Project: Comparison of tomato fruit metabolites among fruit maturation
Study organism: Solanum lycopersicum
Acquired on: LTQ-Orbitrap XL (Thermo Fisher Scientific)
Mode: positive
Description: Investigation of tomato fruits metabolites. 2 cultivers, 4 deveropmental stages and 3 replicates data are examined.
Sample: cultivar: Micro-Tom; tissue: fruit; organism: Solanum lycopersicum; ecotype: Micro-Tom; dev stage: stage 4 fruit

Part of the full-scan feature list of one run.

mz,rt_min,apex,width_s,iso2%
770.432,22.14,4.6e4,11,-
1240.596,22.14,4.5e4,11,-
622.395,22.14,4.4e4,9,-
195.088,22.17,2.3e5,14,-
1030.522,22.17,1.5e5,11,19
841.219,22.17,1.4e5,12,-
574.374,22.17,1.3e5,11,-
578.299,22.17,6.9e4,11,-
268.133,22.20,2.5e5,14,-
430.186,22.20,2.3e5,14,-
592.224,22.20,2.3e5,11,-
756.453,22.20,2.0e5,14,10
201.008,22.20,1.2e5,270,-
933.266,22.20,1.2e5,9,27
238.071,22.20,1.1e5,1118,-
687.320,22.20,8.3e4,11,-
1100.585,22.20,7.9e4,11,-
900.459,22.20,5.1e4,11,-
1083.559,22.20,4.0e4,9,-
951.480,22.29,1.1e5,11,18
483.128,22.29,3.5e4,13,-
677.282,22.32,1.0e5,14,-
953.443,22.32,5.1e4,11,-
1048.532,22.32,4.0e4,22,-
538.155,22.32,3.4e4,15,-
686.265,22.35,1.0e5,11,-
713.812,22.35,9.7e4,11,-
781.329,22.35,8.3e4,14,-
571.286,22.38,2.0e5,11,-
275.201,22.41,4.7e4,13,-
163.133,22.41,3.4e4,641,-
902.511,22.44,2.1e5,11,13
460.272,22.44,5.6e4,10,-
416.352,22.44,5.5e4,11,-
695.292,22.44,5.1e4,18,-
634.343,22.44,4.1e4,13,-
578.405,22.47,1.5e5,12,-
756.365,22.47,3.8e4,15,-
235.186,22.47,3.5e4,43,-
541.281,22.50,4.4e4,16,-
525.286,22.50,3.9e4,8,-
723.334,22.50,3.6e4,8,-
247.133,22.53,4.5e4,16,-
510.254,22.58,1.8e5,14,-
473.754,22.58,1.7e5,11,-
651.328,22.58,1.4e5,13,-
123.173,22.58,9.2e4,9,-
828.474,22.58,7.6e4,11,-
487.166,22.58,7.0e4,14,-
407.733,22.58,6.3e4,11,-
259.081,22.58,5.2e4,13,-
123.285,22.58,4.8e4,9,-
488.759,22.58,4.7e4,11,-
392.727,22.58,3.7e4,11,-
581.739,22.58,3.6e4,11,-
326.706,22.58,3.4e4,9,-
576.301,22.58,3.4e4,12,-
504.332,22.60,2.2e5,11,-
814.459,22.60,1.8e5,14,-
577.309,22.60,1.1e5,16,-
554.780,22.60,1.0e5,11,-
619.208,22.60,7.0e4,12,-
480.744,22.60,6.7e4,9,-
565.771,22.60,6.4e4,12,-
946.501,22.60,6.2e4,11,-
828.438,22.60,4.8e4,11,-
571.787,22.60,4.6e4,25,-
241.071,22.60,4.4e4,11,-
561.770,22.60,3.5e4,11,-
636.323,22.63,9.6e4,9,-
576.389,22.65,2.0e5,11,-
100.055,22.65,1.1e5,10,-
459.264,22.65,8.2e4,10,-
235.177,22.65,6.9e4,10,-
100.167,22.65,5.9e4,10,-
235.185,22.65,5.7e4,52,-
414.336,22.65,4.7e4,10,-
496.275,22.65,4.1e4,13,-
576.270,22.68,7.1e4,12,-
284.128,22.71,2.2e5,14,-
858.245,22.71,8.8e4,13,-
573.758,22.71,6.8e4,24,-
580.748,22.71,3.5e4,24,-
716.398,22.74,3.6e4,12,-
551.139,22.77,2.8e5,11,-
1044.537,22.77,2.7e5,11,21
195.088,22.77,2.3e5,41,-
531.286,22.77,1.9e5,13,-
588.389,22.77,1.8e5,11,-
433.113,22.77,4.6e4,11,-
227.128,22.80,5.3e4,440,-
556.260,22.80,3.9e4,17,-
198.832,22.80,3.7e4,11,-
429.300,22.83,2.0e5,11,-
789.427,22.83,1.5e5,11,-
447.310,22.83,1.1e5,10,-
771.416,22.83,9.6e4,10,-
105.720,22.83,8.9e4,10,-
627.374,22.83,5.4e4,11,-
609.363,22.83,4.5e4,10,-
105.832,22.83,4.1e4,10,-
634.395,22.83,3.6e4,9,-
726.318,22.86,9.1e4,11,-
411.289,22.86,5.1e4,13,-
933.469,22.86,3.7e4,10,-
1034.553,22.90,2.9e5,9,19
416.352,22.90,1.6e5,9,-
1052.564,22.90,7.8e4,11,-
771.370,22.90,7.3e4,9,-
535.299,22.90,6.1e4,9,-
596.415,22.90,4.6e4,11,-
436.754,22.90,3.8e4,9,-
624.374,22.93,6.0e4,12,-
198.834,22.93,3.6e4,21,-
126.055,22.93,3.4e4,255,-
896.464,22.96,2.1e5,14,14
903.256,22.96,7.7e4,10,-
549.278,22.96,6.4e4,12,-
695.292,22.99,1.3e5,21,-
740.458,22.99,9.1e4,12,-
606.364,22.99,5.3e4,10,-
665.326,23.01,6.0e4,10,-
468.270,23.01,4.9e4,10,-
723.262,23.04,5.5e4,11,-
271.154,23.04,3.5e4,329,-
538.218,23.07,1.0e5,21,-
1083.559,23.07,6.5e4,10,-
677.282,23.07,5.7e4,21,-
696.296,23.07,5.1e4,21,-
367.112,23.07,4.7e4,11,-
701.279,23.07,4.4e4,11,-
732.209,23.07,4.4e4,13,-
733.217,23.07,4.2e4,11,-
517.134,23.07,3.9e4,12,-
756.365,23.09,3.6e4,31,-
636.323,23.12,2.8e5,10,-
798.463,23.12,1.5e5,10,12
873.245,23.12,7.8e4,10,-
1028.506,23.12,6.7e4,12,-
1254.612,23.12,4.6e4,10,-
478.228,23.12,3.5e4,12,-
549.197,23.15,3.8e4,7,-
802.276,23.15,3.6e4,11,-
679.262,23.15,3.6e4,12,-
430.171,23.18,1.3e5,14,-
909.302,23.18,6.1e4,11,-
659.271,23.21,6.3e4,15,-
465.756,23.21,4.8e4,12,-
546.783,23.21,3.7e4,15,-
457.155,23.24,2.9e5,17,-
474.358,23.24,2.3e5,12,-
1110.569,23.24,1.3e5,12,22
569.312,23.24,6.2e4,12,-
1092.559,23.24,6.0e4,12,-
104.167,23.27,7.2e4,10,-
501.139,23.27,7.0e4,14,-
693.277,23.27,6.8e4,14,-
714.318,23.31,7.8e4,12,-
667.341,23.31,6.2e4,10,-
428.352,23.31,5.4e4,10,-
546.309,23.31,5.3e4,10,-
951.313,23.31,3.4e4,10,-
590.405,23.34,3.0e5,12,7
125.986,23.34,5.3e4,229,-
183.102,23.34,4.8e4,1352,-
657.328,23.34,3.7e4,10,-
544.239,23.34,3.4e4,10,-
566.277,23.34,3.4e4,10,-
772.266,23.37,4.7e4,10,-
416.352,23.40,3.4e4,19,-
442.280,23.44,8.1e4,15,-
920.433,23.44,6.0e4,11,-
579.408,23.44,3.5e4,11,-
607.320,23.47,1.2e5,17,-
598.806,23.47,7.5e4,11,-
576.389,23.47,3.9e4,21,-
1032.538,23.47,3.8e4,21,-
182.985,23.50,8.5e4,266,-
235.175,23.50,4.2e4,19,-
525.286,23.50,3.9e4,19,-
690.344,23.53,1.4e5,11,-
923.282,23.53,1.3e5,11,13
889.479,23.53,7.9e4,15,-
1362.654,23.53,7.7e4,11,29
672.825,23.53,6.8e4,11,-
906.506,23.53,6.3e4,11,-
871.469,23.53,5.0e4,11,-
681.830,23.53,4.8e4,10,-
727.426,23.53,4.5e4,11,-
709.416,23.53,4.0e4,11,-
289.071,23.53,3.4e4,13,-
847.229,23.60,2.4e5,11,12
878.453,23.60,4.0e4,13,-
902.423,23.60,3.6e4,19,-
130.526,23.63,3.9e4,75,-
198.833,23.63,3.4e4,42,-
501.139,23.66,2.9e5,11,-
483.128,23.66,1.2e5,11,-
124.015,23.66,3.7e4,233,-
431.315,23.69,5.8e4,13,-
841.219,23.69,3.7e4,29,-
672.380,23.72,5.7e4,15,-
622.817,23.75,5.0e4,17,-
638.281,23.79,2.3e5,12,6
629.807,23.79,3.6e4,12,-
394.207,23.82,1.4e5,19,-
1098.569,23.82,7.8e4,10,-
167.013,23.82,5.0e4,235,-
533.283,23.85,9.1e4,48,-
132.004,23.85,4.4e4,217,-
1228.599,23.85,3.5e4,14,-
577.309,23.88,2.6e5,12,-
1136.585,23.88,1.3e5,12,21
141.959,23.88,6.9e4,266,-
518.384,23.88,6.3e4,12,-
235.174,23.88,3.8e4,10,-
235.186,23.88,3.6e4,57,-
442.280,23.92,7.6e4,13,-
1048.532,23.92,7.1e4,50,-
858.245,23.92,6.3e4,10,-
818.412,23.95,1.7e5,231,-
466.265,23.95,9.2e4,15,-
533.785,23.95,5.2e4,46,-
378.044,23.95,3.6e4,57,-
195.088,23.98,2.4e5,62,-
1360.639,23.98,1.9e5,11,-
342.134,23.98,1.2e5,11,-
304.158,23.98,7.4e4,15,-
869.453,23.98,5.1e4,11,-
157.086,23.98,3.6e4,331,-
904.490,24.01,2.0e5,9,-
689.336,24.01,1.6e5,11,-
575.358,24.01,9.7e4,11,-
969.398,24.01,6.8e4,11,-
742.437,24.01,6.4e4,9,-
413.305,24.01,5.8e4,11,-
985.393,24.01,5.4e4,11,-
593.388,24.01,4.2e4,54,-
705.349,24.01,4.2e4,15,-
614.328,24.01,3.8e4,9,-
177.034,24.01,3.7e4,266,-
534.291,24.04,3.0e5,13,-
432.347,24.04,7.3e4,13,-
116.728,24.04,4.1e4,11,-
1049.536,24.06,4.6e4,48,-
318.191,24.06,4.1e4,390,-
331.205,24.09,7.2e4,13,-
1298.638,24.09,3.5e4,11,-
842.490,24.12,1.8e5,11,11
1347.643,24.16,4.1e4,13,-
891.495,24.19,3.0e5,13,12
682.838,24.19,2.0e5,13,-
729.442,24.19,1.5e5,12,-
592.384,24.22,1.1e5,54,-
688.838,24.22,9.2e4,20,-
593.368,24.22,8.9e4,12,-
431.315,24.22,7.1e4,10,-
903.495,24.22,6.6e4,27,-
611.379,24.22,5.0e4,10,-
908.524,24.22,4.2e4,10,-
773.432,24.22,3.7e4,8,-
624.323,24.26,2.3e5,10,-
1230.612,24.26,1.7e5,12,-
388.175,24.26,8.5e4,14,-
1098.569,24.26,4.7e4,12,-
741.442,24.26,3.8e4,19,-
672.825,24.29,9.1e4,30,-
195.088,24.32,2.3e5,36,-
1054.507,24.32,8.6e4,10,-
1327.617,24.32,6.4e4,28,-
952.423,24.32,3.6e4,16,-
652.406,24.35,2.6e5,13,7
563.294,24.35,2.6e5,10,-
490.353,24.35,9.6e4,10,-
834.909,24.35,4.7e4,224,-
451.123,24.35,4.3e4,14,-
744.453,24.39,3.1e5,11,8
577.373,24.39,1.5e5,13,-
709.416,24.39,1.3e5,18,-
692.291,24.39,9.6e4,11,-
595.384,24.39,8.7e4,14,-
693.277,24.39,8.3e4,13,-
700.277,24.39,7.5e4,11,-
100.723,24.39,6.3e4,11,-
397.310,24.39,6.1e4,11,-
659.271,24.39,6.0e4,13,-
739.426,24.39,5.3e4,13,-
703.813,24.39,4.3e4,11,-
1363.157,24.39,4.0e4,8,-
1345.629,24.39,3.9e4,8,-
600.804,24.39,3.7e4,11,-
1033.522,24.43,8.1e4,11,-
619.208,24.43,7.3e4,17,-
525.778,24.43,7.3e4,13,-
1197.590,24.43,7.1e4,19,-
487.166,24.43,6.5e4,22,-
607.812,24.43,6.5e4,22,-
708.286,24.43,5.4e4,9,-
692.821,24.43,4.3e4,11,-
546.278,24.43,3.8e4,30,-
259.081,24.43,3.4e4,18,-
1232.625,24.46,5.9e4,24,-
155.107,24.46,4.8e4,613,-
838.443,24.46,4.2e4,10,-
541.299,24.50,1.0e5,10,-
235.176,24.50,5.8e4,12,-
634.395,24.50,5.2e4,10,-
711.432,24.53,1.0e5,26,-
608.415,24.53,8.4e4,10,-
1064.564,24.53,6.9e4,12,-
692.355,24.53,5.5e4,18,-
417.336,24.53,3.5e4,24,-
691.852,24.56,1.4e5,26,-
893.510,24.60,3.1e5,10,11
683.846,24.60,2.8e5,10,-
731.458,24.60,1.6e5,10,-
1365.673,24.60,1.3e5,24,31
526.785,24.60,7.7e4,18,-
720.344,24.60,6.5e4,18,-
624.208,24.60,4.7e4,12,-
1349.659,24.60,3.7e4,10,-
1329.633,24.63,1.5e5,26,29
900.495,24.63,1.1e5,12,-
1044.501,24.63,6.6e4,12,24
588.353,24.63,6.1e4,10,-
531.267,24.63,3.4e4,12,-
673.833,24.66,3.0e5,24,-
235.176,24.66,3.4e4,8,-
540.612,24.70,7.0e4,207,-
498.291,24.70,3.7e4,12,-
195.088,24.73,2.5e5,117,-
758.381,24.73,2.4e5,15,7
158.003,24.73,1.3e5,267,-
147.031,24.73,6.4e4,264,-
638.281,24.73,5.5e4,11,-
531.286,24.73,4.2e4,10,-
171.102,24.73,4.1e4,812,-
1044.538,24.73,3.5e4,11,-
543.280,24.73,3.5e4,15,-
521.129,24.76,1.6e5,11,-
923.867,24.76,1.5e5,13,-
923.617,24.76,1.3e5,13,-
923.366,24.76,8.3e4,11,-
818.914,24.79,1.7e5,272,-
657.244,24.79,5.3e4,23,-
1028.507,24.82,3.6e4,9,-
414.337,24.85,8.4e4,9,-
985.393,24.85,3.9e4,22,-
545.944,24.85,3.6e4,39,-
969.398,24.88,4.1e4,15,-
1017.830,24.91,1.9e5,12,-
954.279,24.91,1.2e5,12,-
1090.102,24.91,1.0e5,8,-
1174.343,24.91,7.9e4,14,-
1176.807,24.91,7.2e4,8,-
1273.455,24.91,4.9e4,12,-
1177.114,24.91,4.3e4,14,-
898.322,24.91,4.2e4,12,-
1175.649,24.91,3.8e4,8,-
827.261,24.95,2.4e5,12,-
1090.604,24.95,2.2e5,8,-
1017.764,24.95,2.2e5,10,-
1017.630,24.95,2.2e5,10,-
1090.461,24.95,2.1e5,10,-
1090.318,24.95,2.0e5,10,-
607.320,24.95,1.8e5,16,-
1017.697,24.95,1.7e5,12,-
954.404,24.95,1.7e5,10,-
1090.389,24.95,1.7e5,10,-
588.265,24.95,1.7e5,14,-
1017.964,24.95,1.6e5,14,-
1090.532,24.95,1.4e5,12,-
954.342,24.95,1.3e5,8,-
1174.265,24.95,1.2e5,10,-
1090.246,24.95,1.2e5,10,-
954.466,24.95,1.1e5,8,-
1090.175,24.95,1.1e5,8,-
954.028,24.95,1.0e5,8,-
954.216,24.95,1.0e5,14,-
1090.818,24.95,9.3e4,8,67
899.464,24.95,8.9e4,10,-
1092.892,24.95,8.4e4,12,-
1174.034,24.95,7.7e4,10,-
1091.676,24.95,7.2e4,14,-
1018.098,24.95,7.2e4,14,-
1271.952,24.95,7.1e4,8,-
1091.749,24.95,6.9e4,12,-
1018.165,24.95,6.3e4,10,-
1271.870,24.95,6.2e4,14,-
1273.372,24.95,5.7e4,10,-
898.145,24.95,5.6e4,18,-
1179.579,24.95,5.6e4,14,-
1093.966,24.95,5.4e4,12,-
1178.116,24.95,5.4e4,14,-
1174.497,24.95,4.9e4,12,-
1274.874,24.95,4.8e4,14,-
1272.204,24.95,4.8e4,10,-
1090.891,24.95,4.7e4,12,-
898.027,24.95,4.6e4,12,-
1173.955,24.95,4.3e4,14,-
